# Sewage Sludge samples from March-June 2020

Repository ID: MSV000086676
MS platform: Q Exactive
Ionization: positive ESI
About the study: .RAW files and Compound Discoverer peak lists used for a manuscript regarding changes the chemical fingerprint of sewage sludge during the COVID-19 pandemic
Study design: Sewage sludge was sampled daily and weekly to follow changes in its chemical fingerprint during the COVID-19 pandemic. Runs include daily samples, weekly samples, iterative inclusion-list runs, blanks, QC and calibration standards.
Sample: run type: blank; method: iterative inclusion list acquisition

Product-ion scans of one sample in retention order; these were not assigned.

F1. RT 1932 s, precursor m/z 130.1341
130.134:2
113.964:32
113.108:3
113.072:3
105.015:2
97.008:6
96.010:44
87.005:100
78.000:4
72.082:13

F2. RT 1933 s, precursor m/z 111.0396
106.015:17
97.010:100
96.010:4
88.005:53
87.005:6
83.061:2
78.995:6
69.071:3

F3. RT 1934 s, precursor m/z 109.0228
103.957:7
95.012:39
86.007:100
75.919:4
68.050:14
67.936:71
67.055:15
55.055:4
51.941:4

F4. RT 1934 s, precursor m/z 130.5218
126.972:2
125.961:20
113.964:36
107.951:7
97.008:9
96.010:40
90.948:4
89.941:2
87.005:100
84.045:2
77.999:2
72.938:4
71.930:8

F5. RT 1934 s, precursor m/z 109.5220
96.010:37
90.948:2
87.005:100
86.007:3
77.999:3
72.938:2

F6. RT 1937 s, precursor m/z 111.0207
111.021:9
106.015:19
97.010:100
96.010:3
94.066:3
88.005:46
87.004:8
84.081:2
79.000:3
78.995:6
70.066:7
69.935:3
69.071:3
68.050:2
55.055:2

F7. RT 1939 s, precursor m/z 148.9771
121.967:33
121.029:100
105.034:54
77.983:25
67.030:51
65.040:25

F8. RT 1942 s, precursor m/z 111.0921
111.092:33
106.015:21
97.010:100
88.005:48
87.005:2
78.995:4
70.066:6
69.071:3

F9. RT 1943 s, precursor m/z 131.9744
126.925:6
122.019:48
121.966:27
118.968:2
118.035:4
117.960:8
116.972:4
115.964:28
114.032:2
109.020:3
108.914:6
107.013:6
106.015:22
100.025:4
100.014:4
99.004:26
98.008:39
97.010:100
90.948:4
90.904:32
90.056:3
89.107:3
89.003:17
88.005:57
86.097:5
86.036:4
85.062:2
79.000:6
72.938:2
72.082:4
62.930:25
60.968:2
50.979:2

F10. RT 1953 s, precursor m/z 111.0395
106.015:18
97.010:100
96.010:4
88.005:53
87.005:6
79.000:3
78.995:5
70.066:3
69.071:2
55.055:2

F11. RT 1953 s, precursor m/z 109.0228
103.957:6
95.012:45
92.062:4
86.007:100
84.004:8
81.071:8
78.968:5
77.974:5
67.936:67
67.055:10
57.005:3

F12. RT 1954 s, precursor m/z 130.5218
125.961:19
113.964:40
113.071:3
107.951:6
105.015:2
97.015:3
97.008:7
96.010:41
90.949:4
89.941:3
89.907:2
87.093:3
87.005:100
84.045:2
72.938:3
72.082:7
71.930:4
70.066:3

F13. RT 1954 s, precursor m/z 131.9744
126.924:7
122.020:33
121.966:44
117.960:7
116.972:7
115.965:16
109.020:3
108.914:8
107.013:5
106.015:12
100.025:4
100.015:5
99.004:14
98.008:35
97.010:100
92.010:4
90.904:45
89.003:14
88.005:40
86.097:5
72.081:5
72.057:3
62.930:40
57.936:3

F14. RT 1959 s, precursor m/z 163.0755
163.075:41
151.964:4
105.034:100

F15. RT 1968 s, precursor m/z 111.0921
111.092:21
106.015:18
97.010:100
88.005:54
87.005:2
78.995:3
70.066:3
69.935:3
69.071:4

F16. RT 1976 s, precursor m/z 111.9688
107.013:15
106.963:6
98.008:100
97.010:9
95.061:5
89.003:46
88.953:11
88.005:5
85.077:3
84.056:3
71.061:4
70.943:8
70.066:6
70.041:10

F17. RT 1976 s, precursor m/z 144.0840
144.084:100
133.974:5
132.968:8
126.074:7
121.966:47
120.981:4
120.966:5
120.959:8
117.980:28
116.972:77
115.964:5
114.957:3
102.971:4
102.957:7
102.092:4
98.962:5
98.072:4
93.957:4
93.037:16
92.053:7
84.961:11
84.056:4
75.946:8
62.930:12
58.944:6
57.936:8

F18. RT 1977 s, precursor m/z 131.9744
131.975:2
122.020:92
121.966:26
118.035:3
117.960:6
117.014:3
116.972:3
115.965:21
109.019:5
108.959:2
107.013:5
106.015:15
100.025:3
100.014:4
99.004:51
98.008:31
97.010:100
90.904:16
90.056:4
89.003:14
88.005:49
86.097:3
86.036:9
79.000:3
72.082:5
72.056:3
72.045:2
62.930:22

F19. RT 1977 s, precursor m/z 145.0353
122.020:20
121.966:100
103.956:5
62.930:14

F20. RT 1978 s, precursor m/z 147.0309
142.025:8
124.015:31
123.965:100
105.955:5
64.928:15

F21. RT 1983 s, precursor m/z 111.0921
111.092:15
106.015:17
97.010:100
88.005:56
79.000:3
78.995:4
70.066:3
69.071:3
57.936:2
55.055:2

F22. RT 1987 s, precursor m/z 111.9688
111.969:6
107.013:27
106.963:14
98.008:100
97.010:5
92.012:5
89.003:54
88.953:22
88.005:5
84.056:4
70.943:24
70.041:8

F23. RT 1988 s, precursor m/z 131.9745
126.925:6
125.961:2
122.019:16
121.966:22
117.960:6
116.972:6
115.964:23
109.020:4
108.914:6
107.013:5
106.015:29
100.025:3
99.004:8
98.008:30
97.010:100
90.904:25
89.003:13
88.005:38
86.097:3
86.036:2
79.000:3
72.082:3
62.930:19

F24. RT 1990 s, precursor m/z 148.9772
121.967:29
121.029:100
111.044:25
107.087:21
105.034:46
78.881:22

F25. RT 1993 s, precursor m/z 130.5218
126.972:3
125.961:22
113.964:41
108.959:2
107.951:8
105.015:2
97.008:8
96.010:42
90.948:3
87.005:100
78.000:4
72.938:5
71.930:7

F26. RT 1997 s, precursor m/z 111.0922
111.092:27
106.015:20
97.010:100
96.010:3
88.005:55
87.005:5
83.061:2
78.999:2
78.995:7
70.066:4
69.935:4
69.071:4
68.050:2
57.936:3
55.055:2

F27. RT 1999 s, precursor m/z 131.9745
126.925:15
122.020:12
121.966:45
118.035:4
117.960:7
116.972:8
115.964:28
108.914:8
107.013:8
106.015:20
100.025:9
99.004:7
98.008:32
97.010:100
92.012:4
90.904:70
89.003:15
88.005:46
86.097:5
79.997:3
76.020:3
75.916:4
62.930:32
57.908:2
54.004:3

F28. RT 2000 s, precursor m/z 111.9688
107.013:24
106.963:12
98.008:100
97.010:12
95.062:4
89.003:54
88.953:26
88.005:4
85.077:7
83.882:4
79.997:5
76.911:4
71.061:4
70.943:27
70.066:16
50.995:3

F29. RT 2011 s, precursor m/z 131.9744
126.924:2
122.019:55
121.966:20
118.035:2
117.960:7
116.972:4
115.964:20
107.013:9
106.015:22
100.015:4
99.004:24
98.008:30
97.010:100
90.904:13
90.055:2
89.003:9
88.005:37
86.097:3
86.036:5
79.000:5
62.930:19

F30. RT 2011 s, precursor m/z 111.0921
111.092:18
106.015:15
97.010:100
88.005:50
87.005:2
79.000:2
70.066:3

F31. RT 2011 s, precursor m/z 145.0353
122.019:29
121.966:100
103.956:6
97.008:3
62.930:14

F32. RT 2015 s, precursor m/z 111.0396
106.015:20
97.010:100
88.005:54
87.005:4
79.000:3
70.066:2

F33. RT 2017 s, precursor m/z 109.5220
96.010:36
90.948:2
87.005:100
86.007:3
77.999:3
72.938:2

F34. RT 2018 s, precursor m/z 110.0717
110.072:7
96.010:33
90.948:2
87.005:100
77.999:3

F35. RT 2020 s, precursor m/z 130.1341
113.964:35
97.008:6
96.010:41
87.005:100
85.008:4
84.045:3
78.000:3
72.082:6
68.994:2
60.057:3

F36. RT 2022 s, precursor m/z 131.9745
126.925:2
122.020:16
121.966:23
118.035:2
117.960:4
116.972:9
115.965:20
109.020:3
108.915:3
107.013:9
106.015:27
103.010:2
100.025:3
100.014:4
99.004:8
98.008:35
97.010:100
90.904:22
89.003:9
88.005:38
86.097:3
86.036:2
72.082:2
62.930:15
60.046:2

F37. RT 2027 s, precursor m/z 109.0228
95.012:45
86.007:100
74.998:8
67.936:63
67.055:17

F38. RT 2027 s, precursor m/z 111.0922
111.092:25
106.015:17
97.010:100
88.005:50
87.005:5
79.000:3
78.995:4
70.066:5
69.071:3

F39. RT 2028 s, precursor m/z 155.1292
149.962:6
131.974:100
121.967:6
119.952:7
113.964:67
109.102:8
109.076:5
108.959:15
102.000:5
90.948:35
75.005:4
72.938:47
71.072:4
56.942:5

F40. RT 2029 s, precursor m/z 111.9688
107.013:30
106.964:14
98.008:100
97.010:7
96.010:4
89.003:63
88.953:21
88.005:4
85.077:5
71.061:4
70.943:18
70.066:9
70.053:5
70.041:7
